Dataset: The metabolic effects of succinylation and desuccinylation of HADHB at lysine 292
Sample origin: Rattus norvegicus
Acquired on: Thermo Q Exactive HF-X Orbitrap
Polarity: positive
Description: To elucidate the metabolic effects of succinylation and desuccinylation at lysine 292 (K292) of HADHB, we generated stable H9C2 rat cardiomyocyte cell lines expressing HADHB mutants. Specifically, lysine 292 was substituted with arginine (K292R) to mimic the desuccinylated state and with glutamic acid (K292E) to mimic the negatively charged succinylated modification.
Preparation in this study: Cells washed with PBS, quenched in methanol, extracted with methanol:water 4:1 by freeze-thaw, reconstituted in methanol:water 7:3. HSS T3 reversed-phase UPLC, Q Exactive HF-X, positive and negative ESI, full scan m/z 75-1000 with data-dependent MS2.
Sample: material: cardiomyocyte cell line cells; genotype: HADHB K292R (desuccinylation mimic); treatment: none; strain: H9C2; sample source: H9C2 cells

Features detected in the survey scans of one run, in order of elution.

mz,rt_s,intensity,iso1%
112.0183,57,5.2e6,-
343.1439,57,4.4e6,-
90.5265,57,3.8e6,-
155.9742,57,3.7e6,-
168.1471,57,3.6e6,-
280.0927,57,2.7e6,-
95.0444,57,2.7e6,-
164.0081,57,2.6e6,-
94.5465,57,2.5e6,-
181.0281,57,2.2e6,-
347.9030,57,1.9e6,-
302.1148,57,1.7e6,-
149.9999,57,1.7e6,-
229.9411,57,1.6e6,-
347.9955,57,1.5e6,-
266.0108,57,1.4e6,-
213.9831,57,1.1e6,-
403.0304,57,7.2e6,-
203.2233,57,6.5e6,-
289.9442,57,5.1e6,-
133.0744,57,5.0e6,-
110.0271,57,4.4e6,-
333.9644,57,3.1e6,-
134.0271,57,2.8e6,-
326.0136,57,2.8e6,-
299.0435,57,2.7e6,-
102.1157,57,2.6e6,-
460.9870,57,2.3e6,-
258.1104,57,2.2e6,-
381.0468,57,2.2e6,-
137.0643,57,2.0e6,-
185.9606,57,1.1e6,-
462.9855,57,9.3e5,-
407.1353,57,8.7e5,-
142.0267,57,8.2e5,-
204.1235,58,4.5e6,-
311.9839,58,4.4e6,-
409.9048,58,3.8e6,-
522.9856,58,3.5e6,-
290.0019,58,2.5e6,-
297.9670,58,2.1e6,-
283.9873,58,2.0e6,-
323.0110,58,1.9e6,-
453.9228,58,1.6e6,-
462.8055,58,1.3e6,-
304.0321,58,1.3e6,-
440.8227,58,1.1e6,-
187.0647,58,1.0e6,-
307.0824,58,8.6e5,-
300.8628,58,8.2e5,-
498.7822,58,6.8e5,-
170.0421,59,6.5e6,-
502.8270,59,6.3e6,-
404.8476,59,4.8e6,-
398.8385,59,3.5e6,-
249.1557,59,2.5e6,-
115.0868,59,1.5e6,-
409.9591,59,1.4e6,-
480.8434,60,3.1e6,-
458.8599,60,2.3e6,-
742.7387,60,1.3e6,-
384.1499,60,1.2e6,-
80.9743,60,1.1e6,-
593.1572,60,1.1e6,-
638.7564,60,9.4e5,-
124.0757,60,7.3e5,-
720.7593,60,6.2e5,-
141.9990,60,6.2e5,-
82.0654,60,5.9e5,-
360.8836,60,5.5e6,-
600.7995,60,3.1e6,-
622.7823,60,2.9e6,-
519.1368,60,2.7e6,-
244.8963,60,1.5e6,-
578.8218,60,1.3e6,-
256.8994,60,1.1e6,-
220.1180,60,9.8e5,-
366.1397,60,9.2e5,-
536.1648,60,9.1e5,-
124.0589,60,8.6e5,-
496.8155,60,7.7e5,-
506.9550,60,5.8e5,-
676.7948,60,4.5e5,-
278.8814,61,5.3e6,-
116.9950,61,3.8e6,-
338.9022,61,3.5e6,-
128.1434,61,2.6e6,-
113.0003,61,2.3e6,-
229.1436,61,9.5e5,-
594.1587,61,9.0e5,-
560.7845,61,8.3e5,-
376.8574,61,7.9e5,-
556.8352,61,6.9e5,-
338.3407,61,6.5e5,-
330.0089,61,6.4e5,-
611.1828,61,5.4e5,-
484.9735,61,5.3e5,-
136.0219,62,6.2e6,9
98.9778,62,2.3e6,-
130.0653,62,2.1e6,-
